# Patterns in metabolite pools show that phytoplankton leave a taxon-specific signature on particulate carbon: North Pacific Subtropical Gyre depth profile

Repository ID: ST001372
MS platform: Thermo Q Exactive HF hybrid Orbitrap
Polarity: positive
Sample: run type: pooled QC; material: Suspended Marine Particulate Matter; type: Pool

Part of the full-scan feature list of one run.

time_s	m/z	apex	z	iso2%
99	184.986	2.7e4	-	-
99	191.129	2.2e4	-	-
99	208.040	2.1e4	-	-
99	122.020	1.9e4	-	-
99	157.086	2.9e4	-	-
99	166.086	1.9e4	-	-
99	97.029	1.9e4	-	-
100	267.134	5.8e4	-	-
100	319.137	3.7e4	-	-
100	180.575	2.5e4	-	-
100	227.201	2.5e4	-	-
100	237.221	1.8e4	-	-
100	136.062	1.3e5	-	-
101	216.096	1.1e5	-	-
101	302.196	5.9e4	-	-
101	275.147	2.2e4	-	-
101	141.984	1.8e4	-	-
101	231.116	1.7e4	-	-
101	259.115	7.3e4	-	-
101	159.027	2.0e4	-	-
102	167.549	2.4e4	-	-
102	118.123	2.0e4	-	-
102	219.123	2.7e4	-	-
102	282.191	2.1e4	-	-
102	220.051	1.9e4	-	-
102	195.102	2.1e4	-	-
103	298.042	1.8e4	-	-
103	281.150	5.2e4	-	-
103	258.170	2.2e4	-	-
104	136.062	1.4e5	-	-
104	204.136	4.2e4	-	-
104	157.086	2.4e4	-	-
104	245.136	2.0e4	-	-
104	181.086	1.8e4	-	-
104	217.107	1.8e4	-	-
105	295.129	1.1e5	1	-
105	195.994	2.4e4	-	-
105	121.076	2.0e4	-	-
106	134.064	2.6e4	-	-
106	218.139	2.2e4	-	-
106	193.013	2.9e4	-	-
106	128.090	1.7e4	-	-
107	216.095	8.8e4	-	-
107	215.125	7.9e4	-	-
107	179.107	2.1e4	-	-
107	114.074	9.7e4	-	-
107	136.062	2.3e5	-	-
108	228.123	2.0e4	-	-
108	173.081	1.9e4	-	-
108	184.072	1.9e4	-	-
108	179.129	1.7e4	-	-
108	180.575	2.2e4	-	-
109	130.159	5.6e4	-	-
109	126.990	1.7e4	-	-
109	123.044	2.4e4	-	-
109	373.245	2.0e4	-	-
109	175.108	1.8e4	-	-
110	269.248	2.0e4	-	-
110	208.156	2.0e4	-	-
110	147.113	1.8e4	-	-
110	171.101	1.9e4	-	-
110	150.040	1.7e4	-	-
110	99.513	4.3e4	-	-
110	279.137	1.9e4	-	-
110	94.046	1.8e4	-	-
111	246.170	8.6e4	-	-
111	213.284	2.7e4	-	-
111	214.900	2.6e4	-	-
111	133.076	2.2e4	-	-
111	334.684	2.2e4	-	-
111	119.045	1.9e4	-	-
112	165.046	2.5e4	-	-
112	197.081	3.8e4	-	-
112	171.101	2.0e4	-	-
112	158.986	1.7e4	-	-
113	259.100	8.0e4	-	-
113	385.111	7.3e4	-	-
113	165.091	2.4e4	-	-
113	116.972	1.9e4	-	-
113	407.093	3.0e4	-	-
113	149.133	1.8e4	-	-
113	216.095	1.0e5	-	-
114	136.062	1.4e5	-	-
115	133.076	1.7e4	-	-
115	333.156	2.0e4	-	-
115	181.988	1.9e4	-	-
115	226.975	1.8e4	-	-
115	191.090	2.2e5	1	-
115	208.116	1.3e5	-	-
115	259.115	3.3e4	-	-
115	218.139	3.0e4	-	-
115	115.039	1.7e4	-	-
116	159.092	4.7e4	-	-
116	130.065	3.7e4	-	-
116	132.081	2.5e4	-	-
116	221.092	2.0e4	-	-
116	170.060	1.8e4	-	-
116	146.060	9.9e4	-	-
116	144.081	4.5e4	-	-
116	203.081	2.1e4	-	-
116	197.117	2.1e4	-	-
116	104.090	1.9e4	-	-
116	201.073	1.7e4	-	-
117	227.079	3.0e4	-	-
117	227.175	3.0e4	-	-
117	101.097	1.9e4	-	-
117	171.101	2.0e4	-	-
117	183.989	2.0e4	-	-
117	298.042	1.8e4	-	-
117	158.986	1.7e4	-	-
118	128.090	1.8e4	-	-
118	361.198	1.8e4	-	-
118	136.062	2.2e5	-	-
118	210.998	2.8e4	-	-
118	121.029	2.6e4	-	-
118	145.050	1.8e4	-	-
118	250.048	1.7e4	-	-
119	246.008	2.1e4	-	-
119	318.203	1.8e4	-	-
119	167.034	2.5e4	-	-
119	214.115	4.5e4	-	-
119	173.081	2.0e4	-	-
120	216.096	1.1e5	-	-
120	343.714	2.9e4	-	-
120	246.170	2.7e4	-	-
121	299.258	2.8e4	-	-
121	149.082	2.0e4	-	-
121	159.027	2.0e4	-	-
121	185.023	1.8e4	-	-
122	193.013	4.7e4	-	-
122	207.029	1.9e4	-	-
122	113.083	1.9e4	-	-
122	142.086	2.4e4	-	-
122	142.052	2.5e4	-	-
123	171.101	2.1e4	-	-
123	214.900	2.0e4	-	-
123	136.062	1.2e5	-	-
123	98.080	2.2e4	-	-
123	436.343	1.8e4	-	-
123	150.085	2.3e4	-	-
124	230.065	2.0e4	-	-
124	237.001	1.9e4	-	-
124	199.096	2.5e4	-	-
125	177.114	6.9e4	-	-
125	328.197	5.6e4	-	-
125	356.228	5.4e4	-	-
125	194.140	2.8e4	-	-
125	222.171	2.3e4	-	-
125	165.046	2.2e4	-	-
125	519.140	2.0e4	-	-
125	181.086	1.7e4	-	-
125	333.152	1.3e5	-	-
125	237.222	1.9e4	-	-
125	141.984	1.8e4	-	-
125	344.228	1.2e5	1	-
125	327.202	1.1e5	1	-
125	349.184	6.9e4	-	-
125	372.260	6.4e4	-	-
125	171.102	2.0e4	-	-
125	145.050	1.8e4	-	-
125	302.208	1.7e4	-	-
126	216.096	1.0e5	-	-
126	122.060	2.1e4	-	-
126	317.121	9.3e4	-	-
126	142.052	1.8e4	-	-
126	245.186	1.7e4	-	-
126	97.029	1.7e4	-	-
126	136.062	1.5e5	-	-
126	340.197	4.7e4	-	-
126	311.170	3.9e4	-	-
126	295.139	2.5e4	-	-
126	377.145	2.3e4	-	-
126	217.107	2.0e4	-	-
126	179.107	1.9e4	-	-
126	193.145	1.7e4	-	-
127	298.097	2.0e5	1	-
127	253.191	4.5e4	-	-
127	332.218	2.1e4	-	-
127	179.129	1.7e4	-	-
128	314.092	7.6e4	-	-
128	263.143	2.2e4	-	-
128	167.549	2.2e4	-	-
128	110.084	1.9e4	-	-
128	111.040	1.8e4	-	-
128	187.119	2.5e4	-	-
128	312.166	2.0e4	-	-
128	275.113	5.8e4	-	-
128	175.108	1.9e4	-	-
128	220.051	1.7e4	-	-
129	136.076	2.6e4	-	-
129	305.166	2.1e4	-	-
129	358.208	2.5e4	-	-
129	142.052	2.0e4	-	-
130	216.095	9.2e4	-	-
131	227.176	1.3e5	1	-
131	160.072	2.5e4	-	-
131	209.104	1.8e4	-	-
131	158.986	1.8e4	-	-
132	171.102	2.0e4	-	-
132	150.040	1.8e4	-	-
